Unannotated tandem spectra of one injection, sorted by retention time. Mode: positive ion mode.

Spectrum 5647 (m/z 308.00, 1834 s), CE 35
307.67 | 100

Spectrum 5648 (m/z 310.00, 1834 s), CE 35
309.66 | 100
268.80 | 1
292.75 | 1
263.74 | 1
249.88 | 1
282.00 | 1
297.78 | 1
199.86 | 1
300.05 | 1
205.06 | 1
275.11 | 1
206.83 | 1
157.00 | 1
228.77 | 1
283.83 | 1
264.81 | 1
153.03 | 1
277.86 | 1

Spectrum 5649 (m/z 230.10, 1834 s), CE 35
229.75 | 100
211.70 | 1

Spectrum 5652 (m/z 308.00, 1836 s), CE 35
307.61 | 100
265.72 | 1
289.82 | 1
290.82 | 1
233.89 | 1
231.86 | 1
266.82 | 1
248.77 | 1
249.78 | 1
289.04 | 1
112.89 | 1
287.22 | 1
175.88 | 1
205.84 | 1
254.91 | 1
198.96 | 1
225.93 | 1

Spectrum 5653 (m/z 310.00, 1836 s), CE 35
309.64 | 100
291.73 | 1
281.83 | 1
268.90 | 1
183.88 | 1
264.81 | 1
251.91 | 1
297.87 | 1
268.28 | 1
240.91 | 1
234.88 | 1

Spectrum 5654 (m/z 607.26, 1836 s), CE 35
606.96 | 100

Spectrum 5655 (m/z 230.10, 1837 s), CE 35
229.72 | 100
211.77 | 1
181.88 | 1
212.80 | 1
193.84 | 1
183.13 | 1

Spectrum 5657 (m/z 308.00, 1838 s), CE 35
307.68 | 100

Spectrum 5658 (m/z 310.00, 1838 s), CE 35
309.67 | 100

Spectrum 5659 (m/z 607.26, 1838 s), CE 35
606.99 | 100

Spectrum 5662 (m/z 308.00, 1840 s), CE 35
307.66 | 100
265.78 | 1
289.85 | 1
290.83 | 1
279.72 | 1
272.04 | 1
286.96 | 1
272.74 | 1
247.80 | 1
244.94 | 1
248.77 | 1
233.87 | 1
246.72 | 1

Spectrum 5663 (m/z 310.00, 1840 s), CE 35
309.68 | 100

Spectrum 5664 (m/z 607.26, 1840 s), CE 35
607.01 | 100

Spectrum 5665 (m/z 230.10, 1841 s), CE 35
229.75 | 100
211.76 | 1

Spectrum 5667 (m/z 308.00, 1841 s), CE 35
307.69 | 100

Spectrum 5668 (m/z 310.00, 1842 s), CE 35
291.84 | 100
281.74 | 26
251.78 | 20
293.01 | 18
268.71 | 14
123.90 | 11
207.03 | 10
250.76 | 9
250.06 | 8
263.74 | 8
211.86 | 6
264.80 | 6
265.76 | 6
135.82 | 5
185.95 | 5
247.77 | 4
289.27 | 4
218.16 | 4

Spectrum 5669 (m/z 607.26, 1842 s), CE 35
607.01 | 100

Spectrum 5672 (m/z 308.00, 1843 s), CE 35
307.68 | 100

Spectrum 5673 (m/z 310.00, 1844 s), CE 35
309.64 | 100
291.79 | 1
268.72 | 1
251.90 | 1
282.79 | 1
265.06 | 1
273.97 | 1
292.86 | 1
274.69 | 1
243.85 | 1
206.89 | 1
200.91 | 1
255.91 | 1
141.86 | 1
219.90 | 1

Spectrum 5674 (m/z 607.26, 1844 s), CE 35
607.01 | 100

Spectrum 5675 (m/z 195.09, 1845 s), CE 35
194.69 | 100
176.80 | 1
110.88 | 1
136.95 | 1
152.83 | 1

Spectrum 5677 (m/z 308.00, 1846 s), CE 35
307.72 | 100

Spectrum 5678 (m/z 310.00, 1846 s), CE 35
309.68 | 100

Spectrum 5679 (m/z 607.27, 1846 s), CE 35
606.97 | 100

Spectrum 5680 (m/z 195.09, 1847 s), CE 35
194.72 | 100
176.86 | 1
137.08 | 1
186.23 | 1
166.86 | 1
153.84 | 1
159.81 | 1

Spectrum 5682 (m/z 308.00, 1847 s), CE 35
307.68 | 100

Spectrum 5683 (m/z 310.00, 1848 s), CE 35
268.77 | 100
263.75 | 87
281.81 | 61
251.91 | 51
292.76 | 49
274.77 | 44
241.89 | 31
199.92 | 27
233.81 | 26
290.08 | 20
249.75 | 14
273.70 | 11
250.83 | 11
272.85 | 9
220.93 | 8
127.87 | 8
243.84 | 6
222.85 | 3

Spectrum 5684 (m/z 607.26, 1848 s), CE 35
607.04 | 100

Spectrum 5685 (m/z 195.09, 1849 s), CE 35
194.73 | 100
176.97 | 1
153.84 | 1
148.88 | 1
180.90 | 1

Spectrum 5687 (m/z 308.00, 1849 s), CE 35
307.66 | 100
289.79 | 1
290.69 | 1
266.83 | 1
249.09 | 1
261.71 | 1
233.77 | 1
248.09 | 1
191.96 | 1
287.30 | 1
279.72 | 1
196.07 | 1
191.06 | 1
246.88 | 1

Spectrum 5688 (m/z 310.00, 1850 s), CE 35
309.64 | 100
291.84 | 1
264.88 | 1
251.95 | 1
268.76 | 1
281.84 | 1
292.73 | 1
300.68 | 1
150.81 | 1
202.00 | 1
290.87 | 1
138.89 | 1
250.00 | 1
183.88 | 1
203.95 | 1
193.86 | 1
228.12 | 1
192.88 | 1

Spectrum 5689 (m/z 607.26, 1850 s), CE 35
607.04 | 100

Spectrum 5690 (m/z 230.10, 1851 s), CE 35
229.75 | 100
211.78 | 1

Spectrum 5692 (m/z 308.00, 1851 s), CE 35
307.73 | 100

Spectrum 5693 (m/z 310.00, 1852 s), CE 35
309.72 | 100
267.71 | 1

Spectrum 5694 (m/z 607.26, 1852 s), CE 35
607.05 | 100

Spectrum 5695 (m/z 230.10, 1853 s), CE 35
229.74 | 100
211.79 | 1

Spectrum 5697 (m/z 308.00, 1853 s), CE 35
307.66 | 100

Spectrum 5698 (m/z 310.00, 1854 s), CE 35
309.63 | 100
291.82 | 1
292.71 | 1
268.75 | 1
281.76 | 1
248.00 | 1
289.17 | 1
153.88 | 1
250.19 | 1
251.25 | 1
165.86 | 1
274.71 | 1
251.92 | 1
260.98 | 1
265.01 | 1
271.79 | 1
294.79 | 1

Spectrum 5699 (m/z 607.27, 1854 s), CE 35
607.07 | 100

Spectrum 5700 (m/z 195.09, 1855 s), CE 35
194.72 | 100
176.86 | 1
120.84 | 1
167.06 | 1
141.01 | 1

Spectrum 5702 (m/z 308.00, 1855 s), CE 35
307.64 | 100
265.70 | 1
289.83 | 1
290.75 | 1
266.82 | 1
279.72 | 1
286.86 | 1
262.86 | 1
136.84 | 1
218.98 | 1
272.83 | 1
289.09 | 1
248.75 | 1
271.95 | 1
284.29 | 1
186.83 | 1
261.98 | 1
143.85 | 1

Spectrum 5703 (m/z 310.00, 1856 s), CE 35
309.68 | 100

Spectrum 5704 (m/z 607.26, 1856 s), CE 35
607.06 | 100

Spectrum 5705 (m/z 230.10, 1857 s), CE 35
229.77 | 100
211.73 | 1

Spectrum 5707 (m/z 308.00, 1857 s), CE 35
307.68 | 100

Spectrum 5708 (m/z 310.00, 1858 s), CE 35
309.68 | 100

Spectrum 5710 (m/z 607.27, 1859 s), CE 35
607.08 | 100

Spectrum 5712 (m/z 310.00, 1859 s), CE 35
309.61 | 100
291.77 | 1
292.93 | 1
281.90 | 1
250.92 | 1
252.15 | 1
249.78 | 1
273.78 | 1
295.01 | 1
248.92 | 1
214.08 | 1
206.03 | 1
157.93 | 1
184.10 | 1
261.77 | 1
263.84 | 1
156.94 | 1
263.21 | 1

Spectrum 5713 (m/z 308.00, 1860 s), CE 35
307.63 | 100
290.70 | 1
262.80 | 1
279.94 | 1
181.91 | 1
159.87 | 1
247.89 | 1
169.82 | 1
179.84 | 1
287.18 | 1
217.93 | 1
279.07 | 1
249.91 | 1
287.91 | 1
261.24 | 1
230.18 | 1
276.84 | 1

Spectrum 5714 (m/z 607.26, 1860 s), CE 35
607.05 | 100

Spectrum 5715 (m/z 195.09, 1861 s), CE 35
194.73 | 100
166.84 | 1
148.95 | 1

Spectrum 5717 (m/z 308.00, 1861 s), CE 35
307.67 | 100

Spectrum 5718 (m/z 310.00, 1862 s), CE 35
309.64 | 100
267.71 | 1
291.83 | 1
268.71 | 1
281.91 | 1
291.20 | 1
251.93 | 1
263.73 | 1
274.83 | 1
264.82 | 1
232.01 | 1
210.18 | 1
246.86 | 1
118.87 | 1
278.94 | 1
282.69 | 1
212.09 | 1
114.86 | 1

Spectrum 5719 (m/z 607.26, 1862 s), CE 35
607.03 | 100

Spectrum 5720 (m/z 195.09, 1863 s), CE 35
194.71 | 100
134.84 | 1
152.93 | 1
176.91 | 1
166.90 | 1

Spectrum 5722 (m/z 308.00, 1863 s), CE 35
307.65 | 100
289.70 | 1
290.73 | 1
262.22 | 1
266.87 | 1
280.05 | 1
272.72 | 1
272.05 | 1
235.79 | 1
284.90 | 1
192.02 | 1
201.82 | 1
133.86 | 1
149.88 | 1
247.98 | 1
248.80 | 1

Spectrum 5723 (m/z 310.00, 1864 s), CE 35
309.69 | 100

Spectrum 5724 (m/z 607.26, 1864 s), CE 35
607.01 | 100

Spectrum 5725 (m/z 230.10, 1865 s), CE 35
229.71 | 100
211.77 | 1
212.77 | 1
193.90 | 1
181.79 | 1
220.83 | 1
169.99 | 1

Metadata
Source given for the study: Solanum lycopersicum
Instrument: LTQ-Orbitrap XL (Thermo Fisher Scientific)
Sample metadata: organism: Solanum lycopersicum; dev stage: stage 1 fruit; cultivar: Micro-Tom
Dataset: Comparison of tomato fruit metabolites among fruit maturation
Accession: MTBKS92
